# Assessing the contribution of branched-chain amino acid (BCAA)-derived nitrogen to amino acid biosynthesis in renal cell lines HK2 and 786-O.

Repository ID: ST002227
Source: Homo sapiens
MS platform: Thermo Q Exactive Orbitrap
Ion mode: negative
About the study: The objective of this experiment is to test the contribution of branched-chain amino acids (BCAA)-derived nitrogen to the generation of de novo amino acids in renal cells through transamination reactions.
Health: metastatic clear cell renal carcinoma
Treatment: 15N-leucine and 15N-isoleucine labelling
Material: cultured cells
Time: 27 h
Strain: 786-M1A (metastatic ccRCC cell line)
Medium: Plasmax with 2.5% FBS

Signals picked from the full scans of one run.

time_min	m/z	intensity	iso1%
8.62	333.049	1.1e5	-
8.62	292.891	9.1e4	-
8.62	117.928	8.5e4	-
8.62	131.071	5.0e4	-
8.64	154.947	7.4e5	-
8.64	179.055	4.1e5	8
8.64	174.954	2.8e5	-
8.64	310.901	1.5e5	-
8.64	132.923	9.1e4	-
8.66	116.928	7.5e5	-
8.66	156.943	1.1e5	-
8.66	155.946	8.7e4	-
8.68	174.961	5.9e4	-
8.70	260.979	3.6e5	-
8.70	216.830	1.8e5	-
8.70	94.993	8.1e4	-
8.72	245.996	1.1e5	-
8.72	391.953	5.0e4	-
8.74	85.029	2.6e5	-
8.74	285.989	1.1e5	-
8.74	351.961	9.4e4	-
8.74	202.033	8.8e4	-
8.74	358.135	8.1e4	-
8.74	118.045	7.7e4	-
8.74	94.977	5.0e4	-
8.76	259.090	9.3e5	10
8.76	203.028	3.7e5	-
8.76	258.981	3.5e5	-
8.76	158.043	1.8e5	-
8.76	216.035	1.2e5	-
8.78	180.025	6.3e4	-
8.81	126.003	6.4e5	-
8.81	369.992	3.3e5	17
8.81	300.129	1.1e5	-
8.81	119.048	6.1e4	-
8.81	174.008	6.0e4	-
8.81	327.021	5.5e4	-
8.83	265.047	8.6e5	9
8.83	269.963	1.5e5	-
8.83	294.012	1.3e5	-
8.83	392.993	7.9e4	-
8.83	287.029	7.1e4	-
8.83	328.124	6.7e4	-
8.83	335.935	6.6e4	-
8.85	208.984	7.0e5	-
8.85	308.098	4.9e5	-
8.85	293.014	1.7e5	32
8.85	290.087	1.4e5	-
8.85	351.982	1.2e5	-
8.85	300.118	1.1e5	-
8.85	199.133	6.5e4	-
8.85	79.956	5.8e4	-
8.85	108.021	5.7e4	-
8.87	121.029	7.9e5	-
8.87	301.071	7.3e4	-
8.87	434.025	6.7e4	-
8.87	416.960	6.3e4	-
8.89	124.001	5.1e5	-
8.89	212.834	4.3e5	-
8.89	213.078	1.2e5	-
8.89	247.981	9.4e4	-
8.89	91.040	7.7e4	-
8.89	378.096	6.5e4	-
8.89	383.113	5.9e4	-
8.89	118.064	5.7e4	-
8.91	364.091	1.7e5	-
8.91	124.121	1.5e5	-
8.91	306.066	1.3e5	-
8.91	711.991	9.2e4	-
8.91	149.060	8.3e4	-
8.91	229.971	7.7e4	-
8.91	604.987	5.9e4	-
8.93	418.000	2.9e5	-
8.93	205.159	1.7e5	-
8.93	334.080	1.5e5	-
8.93	261.149	6.0e4	-
8.93	128.007	5.0e4	-
8.95	207.989	2.8e5	-
8.95	543.014	2.6e5	22
8.95	564.996	2.0e5	-
8.95	123.998	1.4e5	-
8.95	668.028	1.3e5	-
8.95	415.101	9.0e4	-
8.97	624.064	1.1e5	-
8.97	433.112	9.6e4	-
8.97	153.071	9.1e4	-
8.97	309.101	8.2e4	-
8.97	396.017	7.2e4	-
8.97	523.027	7.1e4	-
8.97	167.997	6.8e4	-
8.97	306.085	6.5e4	-
8.97	286.977	6.2e4	-
8.97	103.003	5.4e4	-
8.97	250.019	5.3e4	-
8.97	223.932	5.0e4	-
8.99	125.006	8.8e5	-
8.99	214.832	4.6e5	-
8.99	499.050	2.8e5	-
8.99	106.980	1.5e5	-
8.99	306.075	1.1e5	-
8.99	239.059	1.0e5	-
8.99	169.065	9.8e4	-
8.99	244.170	8.5e4	-
8.99	299.976	7.6e4	-
9.01	163.999	8.8e5	-
9.01	79.957	3.8e5	-
9.01	357.938	2.0e5	-
9.01	335.094	1.7e5	-
9.01	646.047	1.5e5	-
9.01	401.945	1.3e5	17
9.01	197.975	1.3e5	-
9.01	690.010	1.1e5	-
9.01	94.993	1.0e5	-
9.01	223.028	8.5e4	-
9.01	418.189	7.9e4	-
9.01	419.995	7.2e4	-
9.01	486.020	6.0e4	-
9.01	121.066	5.8e4	-
9.03	124.003	7.0e5	-
9.03	521.032	3.4e5	15
9.03	749.079	9.5e4	-
9.03	362.138	5.3e4	-
9.06	299.968	4.3e5	-
9.06	124.016	1.2e5	-
9.06	124.024	1.1e5	-
9.06	382.047	9.9e4	-
9.06	125.013	7.8e4	-
9.06	479.922	6.6e4	-
9.06	226.108	5.7e4	-
9.08	124.021	4.6e5	-
9.08	125.004	4.3e5	-
9.08	298.971	4.0e5	-
9.08	123.995	2.7e5	-
9.08	377.945	1.9e5	-
9.08	79.956	1.7e5	-
9.08	123.970	1.1e5	-
9.08	113.060	9.2e4	-
9.08	367.104	6.7e4	-
9.08	121.991	6.7e4	-
9.08	166.040	5.7e4	-
9.08	361.006	5.4e4	-
9.10	159.066	1.4e5	-
9.10	435.915	7.6e4	-
9.12	123.993	4.1e5	-
9.12	236.173	3.3e5	-
9.12	310.996	2.1e5	-
9.12	457.992	1.2e5	-
9.12	149.097	1.1e5	-
9.12	242.103	1.1e5	-
9.12	604.988	7.5e4	-
9.12	111.947	5.1e4	-
9.12	566.991	5.0e4	-
9.14	138.019	6.7e5	-
9.14	76.970	2.7e5	-
9.14	124.022	2.6e5	-
9.14	107.050	1.7e5	-
9.14	453.926	1.5e5	30
9.14	124.026	7.1e4	-
9.14	278.980	6.0e4	-
9.16	84.009	4.7e5	-
9.16	105.936	4.5e5	-
9.16	102.056	3.8e5	-
9.16	221.181	1.9e5	-
9.16	141.092	1.1e5	-
9.16	219.164	1.0e5	-
9.16	523.963	8.6e4	-
9.16	670.960	6.7e4	-
9.16	563.955	6.6e4	-
9.16	99.008	5.6e4	-
9.19	90.971	5.5e5	-
9.19	436.112	2.6e5	-
9.19	376.967	2.0e5	-
9.19	416.960	9.3e4	-
9.19	222.764	5.3e4	-
9.19	507.148	5.1e4	-
9.21	129.092	5.8e5	-
9.21	272.882	2.9e5	-
9.21	210.931	1.4e5	-
9.21	254.881	1.1e5	-
9.21	123.998	6.6e4	-
9.21	482.931	5.2e4	-
9.23	170.996	4.8e5	-
9.23	258.981	2.8e5	-
9.23	113.024	2.7e5	-
9.23	269.963	1.6e5	-
9.23	265.047	1.3e5	-
9.23	135.081	1.3e5	-
9.23	140.919	7.7e4	-
9.23	292.891	7.2e4	-
9.25	260.979	3.0e5	-
9.25	277.047	6.8e4	-
9.25	192.911	5.9e4	-
9.27	242.051	6.8e5	8
9.27	116.928	6.7e5	-
9.27	313.930	2.5e5	-
9.27	417.187	1.7e5	-
9.27	310.901	1.5e5	-
9.27	78.919	1.4e5	-
9.27	119.035	1.3e5	-
9.27	143.034	1.3e5	-
